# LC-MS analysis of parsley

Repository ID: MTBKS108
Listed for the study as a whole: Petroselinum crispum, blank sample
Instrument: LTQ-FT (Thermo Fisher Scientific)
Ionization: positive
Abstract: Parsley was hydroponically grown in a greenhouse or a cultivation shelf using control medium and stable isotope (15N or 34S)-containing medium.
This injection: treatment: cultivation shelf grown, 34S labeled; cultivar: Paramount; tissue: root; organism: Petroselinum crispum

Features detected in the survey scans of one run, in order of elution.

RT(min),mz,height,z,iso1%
44.01,497.1151,1.6e4,1,16
44.05,694.2212,5.7e4,1,19
44.10,653.2248,1.8e4,1,29
44.18,417.1038,4.1e4,1,11
44.18,477.1979,3.9e4,1,15
44.22,389.1813,8.1e4,1,10
44.26,505.2655,9.2e4,1,20
44.26,373.2230,2.5e4,1,12
44.32,313.0924,6.3e4,1,10
44.32,963.2449,2.3e4,1,34
44.36,470.1670,8.8e4,1,15
44.36,453.1404,5.7e4,1,11
44.36,331.1031,4.5e4,1,9
44.36,648.2157,4.2e4,1,15
44.36,681.1688,2.5e4,1,19
44.40,605.1888,6.1e4,1,19
44.40,485.1306,3.9e4,1,11
44.40,498.1990,1.6e4,1,16
44.53,626.2103,2.8e4,1,14
44.53,271.0608,1.8e4,1,11
44.57,567.1724,1.2e5,1,25
44.57,543.1728,6.7e4,1,17
44.57,783.2476,4.3e4,1,26
44.57,611.1629,2.6e4,1,18
44.61,643.2617,4.1e4,1,20
44.61,409.1506,2.4e4,-,-
44.61,593.0999,2.2e4,1,19
44.65,1037.3723,2.0e4,1,47
44.65,580.2261,1.7e4,-,-
44.69,509.2403,3.6e4,1,17
44.73,909.3345,6.7e4,1,31
44.73,425.0944,1.9e4,1,12
44.77,450.1987,4.4e4,1,10
44.77,875.3187,3.2e4,1,26
44.77,415.1615,2.7e4,1,13
44.77,546.1579,2.1e4,1,14
44.81,430.1360,7.8e4,1,8
44.81,761.1269,2.3e4,1,17
44.81,636.2173,1.7e4,1,20
44.85,413.1098,2.7e4,1,12
44.85,635.2586,2.0e4,1,21
44.85,993.2297,2.0e4,1,25
44.85,727.1615,1.8e4,1,16
44.89,461.0945,9.0e4,1,10
44.89,515.1271,4.7e4,1,10
44.89,752.2663,3.8e4,1,18
44.89,689.1970,3.2e4,1,20
44.89,768.2613,2.4e4,1,21
44.93,651.1594,1.2e5,1,21
44.93,488.1788,8.6e4,1,11
44.93,459.1519,3.9e4,1,12
44.93,575.2731,2.4e4,1,18
44.93,516.2104,2.2e4,-,-
44.97,471.1519,7.4e4,1,11
44.97,409.1512,7.1e4,1,12
44.97,307.1034,7.0e4,1,7
44.97,667.1548,3.9e4,1,18
45.05,373.1298,3.0e4,1,13
45.05,559.1866,1.9e4,-,-
45.05,624.2351,1.8e4,-,-
45.05,533.2054,1.6e4,-,-
45.09,1271.3718,2.8e4,1,45
45.09,598.2561,2.3e4,-,-
45.12,1145.3929,1.1e5,1,39
45.12,1171.3768,3.5e4,1,48
45.12,569.1755,2.0e4,-,-
45.16,557.2306,2.7e4,-,-
45.20,626.2884,9.7e4,1,24
45.20,1129.3741,4.4e4,1,60
45.20,962.2362,2.0e4,-,-
45.20,282.8331,1.8e4,-,-
45.23,697.2075,5.0e4,1,28
45.23,565.0078,4.5e4,1,23
45.23,565.2999,4.2e4,1,25
45.23,188.2771,3.8e4,3,36
45.23,225.8671,3.3e4,-,-
45.23,161.5778,3.1e4,-,-
45.23,125.5812,3.0e4,-,-
45.23,161.4958,3.0e4,-,-
45.23,964.8196,1.9e4,-,-
45.23,581.5396,1.9e4,-,-
45.23,526.1567,1.7e4,-,-
45.25,561.1569,8.1e4,1,37
45.25,125.6806,5.5e4,-,-
45.25,561.1411,3.7e4,-,-
45.25,161.5577,3.2e4,-,-
45.25,282.7752,2.9e4,-,-
45.25,141.3542,2.7e4,-,-
45.25,282.3277,2.6e4,-,-
45.25,141.4178,2.5e4,-,-
45.25,567.5325,2.3e4,-,-
45.25,282.8370,2.2e4,-,-
45.25,141.2296,2.1e4,-,-
45.25,141.4168,2.1e4,-,-
45.25,613.8461,2.1e4,-,-
45.25,106.5943,2.0e4,-,-
45.25,106.5586,2.0e4,-,-
45.25,102.7330,2.0e4,-,-
45.25,562.7972,1.9e4,-,-
45.25,564.1380,1.9e4,-,-
45.25,517.7144,1.9e4,-,-
45.25,161.3325,1.8e4,-,-
45.25,102.7835,1.8e4,-,-
45.25,552.4635,1.8e4,-,-
45.25,112.9538,1.7e4,-,-
45.25,690.5739,1.7e4,-,-
45.25,141.2286,1.7e4,-,-
45.25,1127.2880,1.6e4,-,-
45.25,102.7830,1.6e4,-,-
45.29,188.5008,1.2e5,3,17
45.29,226.0282,1.0e5,-,-
45.29,113.0340,9.8e4,-,-
45.29,1133.3352,9.7e4,1,63
45.29,226.1888,9.6e4,-,-
45.29,377.3272,9.6e4,3,41
45.29,1125.3237,9.6e4,-,-
45.29,188.2778,8.3e4,3,39
45.29,188.6124,8.0e4,-,-
45.29,376.4348,7.6e4,3,85
45.29,125.6310,7.6e4,-,-
45.29,225.8679,7.4e4,-,-
45.29,161.4962,7.1e4,-,-
45.29,226.0681,6.7e4,-,-
45.29,113.1143,6.5e4,-,-
45.29,226.2287,6.4e4,-,-
45.29,226.3496,6.3e4,-,-
45.29,377.7750,6.2e4,-,-
45.29,377.2161,6.2e4,1,36
45.29,1126.3129,6.2e4,1,37
45.29,282.4626,5.9e4,2,29
45.29,282.5249,5.7e4,2,49
45.29,161.6602,5.5e4,-,-
45.29,1121.3594,5.5e4,-,-
45.29,1137.3858,5.5e4,1,61
45.29,282.7760,4.9e4,-,-
45.29,225.9077,4.7e4,-,-
45.29,376.3243,4.7e4,3,49
45.29,564.9059,4.6e4,2,105
45.29,125.5319,4.6e4,-,-
45.29,102.7993,4.6e4,-,-
45.29,125.5937,4.5e4,-,-
45.29,282.7134,4.5e4,-,-
45.29,161.4759,4.4e4,-,-
45.29,161.4143,4.4e4,-,-
45.29,141.2779,4.4e4,-,-
45.29,112.9939,4.3e4,-,-
45.29,141.3407,4.3e4,-,-
45.29,282.8906,4.3e4,-,-
45.29,282.2743,4.3e4,-,-
45.29,282.6395,4.2e4,-,-
45.29,282.9532,4.2e4,-,-
45.29,282.7019,4.1e4,-,-
45.29,282.2121,4.0e4,-,-
45.29,141.2624,4.0e4,-,-
45.29,141.3251,4.0e4,-,-
45.29,226.3896,3.9e4,-,-
45.29,188.1665,3.9e4,3,50
45.29,188.5284,3.9e4,-,-
45.29,188.4168,3.8e4,-,-
45.29,102.7662,3.7e4,-,-
45.29,1129.3789,3.7e4,-,-
45.29,568.1811,3.7e4,-,-
45.29,188.3615,3.7e4,-,-
45.29,188.4738,3.7e4,-,-
45.29,563.9052,3.7e4,2,96
45.29,225.7077,3.6e4,-,-
45.29,1130.2323,3.5e4,1,109
45.29,113.1545,3.5e4,-,-
45.29,125.6929,3.5e4,-,-
45.29,161.6398,3.4e4,-,-
45.29,375.9902,3.4e4,3,51
45.29,1122.3430,3.4e4,1,42
45.29,141.3549,3.3e4,-,-
45.29,564.1609,3.0e4,-,-
45.29,1135.2644,2.9e4,-,-
45.29,376.6678,2.9e4,-,-
45.29,125.5442,2.8e4,-,-
45.29,282.3888,2.8e4,-,-
45.29,141.2153,2.8e4,-,-
45.29,226.1048,2.7e4,-,-
45.29,161.4571,2.7e4,-,-
45.29,141.3693,2.7e4,-,-
45.29,102.7911,2.7e4,-,-
45.29,161.5391,2.7e4,-,-
45.29,378.2239,2.7e4,-,-
45.29,141.3850,2.7e4,-,-
45.29,565.1024,2.7e4,1,29
45.29,161.7424,2.6e4,-,-
45.29,1121.3895,2.6e4,-,-
45.29,376.5660,2.6e4,-,-
45.29,161.3940,2.6e4,-,-
45.29,376.2226,2.6e4,-,-
45.29,125.7302,2.6e4,-,-
45.29,226.3483,2.6e4,-,-
45.29,1127.2248,2.5e4,-,-
45.29,226.2655,2.5e4,-,-
45.29,567.4197,2.5e4,-,-
45.29,141.1997,2.5e4,-,-
45.29,562.1685,2.5e4,-,-
45.29,283.2050,2.5e4,-,-
45.29,188.6401,2.5e4,-,-
45.29,1137.3552,2.5e4,1,77
45.29,377.7718,2.5e4,3,47
45.29,226.5107,2.5e4,-,-
45.29,113.0841,2.4e4,-,-
45.29,282.4511,2.4e4,-,-
45.29,141.3878,2.4e4,-,-
45.29,188.2501,2.4e4,-,-
45.29,113.1543,2.3e4,-,-
45.29,226.1086,2.3e4,-,-
45.29,141.3066,2.3e4,-,-
45.29,1130.1658,2.3e4,1,106
45.29,188.3054,2.3e4,-,-
45.29,188.5847,2.3e4,-,-
45.29,113.0642,2.3e4,-,-
45.29,141.3223,2.3e4,-,-
45.29,161.5378,2.2e4,-,-
45.29,565.2145,2.2e4,1,35
45.29,188.1673,2.2e4,-,-
45.29,375.8799,2.2e4,3,75
45.29,377.1035,2.2e4,-,-
45.29,566.9184,2.2e4,-,-
45.29,102.8243,2.2e4,-,-
45.29,226.2693,2.2e4,-,-
45.29,1135.3593,2.2e4,-,-
45.29,226.5095,2.2e4,-,-
45.29,376.6573,2.2e4,-,-
45.29,161.4384,2.2e4,-,-
45.29,1125.3545,2.2e4,-,-
45.29,565.0990,2.1e4,-,-
45.29,161.4558,2.1e4,-,-
45.29,102.7579,2.1e4,-,-
45.29,226.1023,2.0e4,-,-
45.29,226.2631,2.0e4,-,-
45.29,225.7475,2.0e4,-,-
45.29,141.4322,2.0e4,-,-
45.29,226.3885,2.0e4,-,-
45.29,113.0241,2.0e4,-,-
45.29,225.7089,2.0e4,-,-
45.29,161.5204,2.0e4,-,-
45.29,188.5564,2.0e4,-,-
45.29,113.1141,2.0e4,-,-
45.29,1117.4516,1.9e4,-,-
45.29,282.0242,1.9e4,-,-
45.29,375.9936,1.9e4,3,90
45.29,1135.2017,1.9e4,-,-
45.29,1136.1906,1.9e4,1,73
45.29,376.6746,1.9e4,3,109
45.29,113.0440,1.9e4,-,-
45.29,1117.4221,1.9e4,-,-
45.29,188.3335,1.9e4,-,-
45.29,161.7418,1.9e4,-,-
45.29,377.3240,1.9e4,3,90
45.29,562.9081,1.8e4,-,-
45.29,1133.3042,1.8e4,1,104
45.29,1141.4649,1.8e4,1,63
45.29,1141.4342,1.8e4,-,-
45.29,161.6597,1.8e4,-,-
45.29,125.6801,1.8e4,-,-
45.29,125.7299,1.8e4,-,-
45.29,376.1210,1.8e4,-,-
45.29,613.8582,1.8e4,-,-
45.29,225.9481,1.8e4,-,-
45.29,226.1876,1.8e4,-,-
45.29,565.0834,1.8e4,3,56
45.29,113.1243,1.8e4,-,-
45.29,225.9443,1.7e4,-,-
45.29,562.9507,1.7e4,-,-
45.29,565.0758,1.7e4,3,58
45.29,649.9664,1.7e4,-,-
45.29,281.9621,1.7e4,-,-
45.29,1134.2572,1.7e4,-,-
45.29,1127.1637,1.7e4,-,-
45.29,141.4478,1.7e4,-,-
45.29,125.6546,1.7e4,-,-
45.29,113.1945,1.7e4,-,-
45.29,161.7220,1.6e4,-,-
45.29,125.6558,1.6e4,-,-
45.29,565.2377,1.6e4,-,-
45.29,377.5612,1.6e4,-,-
45.29,376.2124,1.6e4,-,-
45.32,566.1749,8.5e4,1,18
45.32,569.2113,7.8e4,-,-
45.32,573.3502,4.0e4,-,-
45.32,573.3231,4.0e4,-,-
45.32,557.2169,4.0e4,-,-
45.32,557.1899,3.9e4,-,-
45.32,561.1338,3.9e4,-,-
45.32,569.2310,3.7e4,-,-
45.32,557.1750,1.9e4,-,-
45.32,573.3660,1.9e4,-,-
45.36,1129.2568,8.1e4,1,67
45.36,557.2025,3.6e4,1,26
45.36,573.3362,3.4e4,-,-
45.36,569.2221,3.4e4,1,44
45.36,510.2956,2.2e4,-,-
45.40,1129.2320,8.1e4,1,66
45.40,1129.1603,2.5e4,-,-
45.40,557.2490,2.2e4,-,-
45.40,573.2885,2.2e4,-,-
45.40,564.9058,2.0e4,3,77
45.44,561.1701,7.2e4,-,-
45.44,569.1949,5.9e4,-,-
45.44,573.3069,3.8e4,-,-
45.44,557.2320,3.7e4,-,-
45.44,573.2958,3.2e4,-,-
45.44,573.2776,3.0e4,-,-
45.44,557.2591,3.0e4,-,-
45.44,557.2413,2.8e4,-,-
45.47,569.1843,3.7e4,-,-
45.47,561.1839,3.1e4,-,-
45.54,1145.3933,4.3e4,1,46
45.58,581.2284,6.9e4,1,20
45.58,598.2558,2.2e4,1,18
45.62,993.3005,2.6e4,1,39
45.65,783.2066,3.3e4,1,26
45.69,446.1685,9.4e4,1,11
45.69,411.1313,4.5e4,1,16
45.69,531.1171,3.6e4,1,19
45.69,545.2996,1.7e4,-,-
45.73,503.1949,1.7e4,1,18
45.76,438.1625,2.0e4,2,28
45.76,1007.3657,2.0e4,1,50
45.80,459.1523,5.5e4,1,12
45.84,476.1791,2.6e4,1,14
45.92,595.1483,8.7e4,1,25
45.92,595.1299,3.6e4,1,31
45.92,301.0720,3.1e4,-,-
45.92,573.2586,2.8e4,1,18
45.96,722.3291,3.8e4,1,20
45.96,595.1836,3.8e4,1,31
45.96,565.1412,2.8e4,-,-
45.96,697.2395,1.8e4,1,30
46.04,542.1925,3.7e4,1,10
46.04,453.1416,3.6e4,1,11
46.04,586.2631,2.0e4,1,23
46.17,813.2155,6.5e4,1,19
46.17,641.2279,4.6e4,1,18
46.17,291.0989,2.7e4,1,10
46.20,739.2669,2.5e4,1,26
46.20,639.2122,1.7e4,1,22
46.24,301.0720,2.5e4,-,-
46.24,711.2334,2.5e4,1,24
46.24,727.2076,2.1e4,1,23
46.24,672.2158,1.9e4,-,-
46.28,671.2147,5.9e4,1,32
46.28,671.2204,4.9e4,1,38
46.28,671.1906,2.9e4,1,34
46.32,635.2179,8.0e4,1,20
46.32,734.3097,3.7e4,1,21
46.32,313.0936,2.0e4,1,9
46.36,301.0722,5.2e4,1,9
46.36,1265.4178,2.0e4,1,68
46.36,596.1892,1.7e4,-,-
46.51,498.2573,4.9e4,1,13
46.51,339.0937,2.1e4,1,7
46.55,357.1348,7.1e4,1,10
46.55,519.1890,2.3e4,1,17
46.55,341.1400,1.6e4,-,-
46.63,586.2647,2.1e4,1,22
46.67,271.0615,3.1e4,-,-
46.75,745.1028,1.8e4,-,-
46.79,651.1754,9.1e4,1,27
46.79,646.2348,2.1e4,-,-
46.79,656.1507,1.8e4,-,-
46.86,595.2065,7.5e4,1,18
46.86,519.1176,2.1e4,1,21
46.86,727.2671,1.7e4,1,38
46.86,1193.3320,1.6e4,1,54
46.90,560.2015,3.6e4,1,17
46.90,965.3187,3.1e4,1,44
46.90,479.1215,2.3e4,1,21
46.94,714.3231,1.7e4,-,-
46.97,357.6640,1.1e5,2,24
46.97,451.0893,7.2e4,1,14
47.01,476.1785,3.2e4,1,9
47.01,528.2567,2.8e4,1,17
47.08,979.3312,6.5e4,1,38
47.08,341.1397,2.8e4,1,15
47.08,706.2757,2.5e4,-,-
47.08,399.1669,1.8e4,1,13
47.12,746.2706,8.6e4,1,28
47.12,711.2327,8.6e4,1,26
47.12,434.2038,1.9e4,1,14
47.16,865.2255,8.2e4,1,29
47.16,1161.3557,2.9e4,1,44
47.16,1121.3609,1.8e4,1,60
47.20,672.2410,2.9e4,-,-
47.20,468.3094,2.1e4,-,-
47.20,641.2277,1.8e4,1,32
47.24,857.3098,3.6e4,1,23
47.24,875.3221,2.1e4,-,-
47.28,893.3308,1.0e5,1,30
47.28,542.1933,4.5e4,2,35
47.28,1083.2729,2.6e4,1,36
47.32,751.3143,5.1e4,1,24
47.32,681.2599,3.3e4,1,29
47.35,521.1333,2.4e4,1,17
47.39,647.1149,3.8e4,1,22
47.39,486.2585,3.6e4,1,19
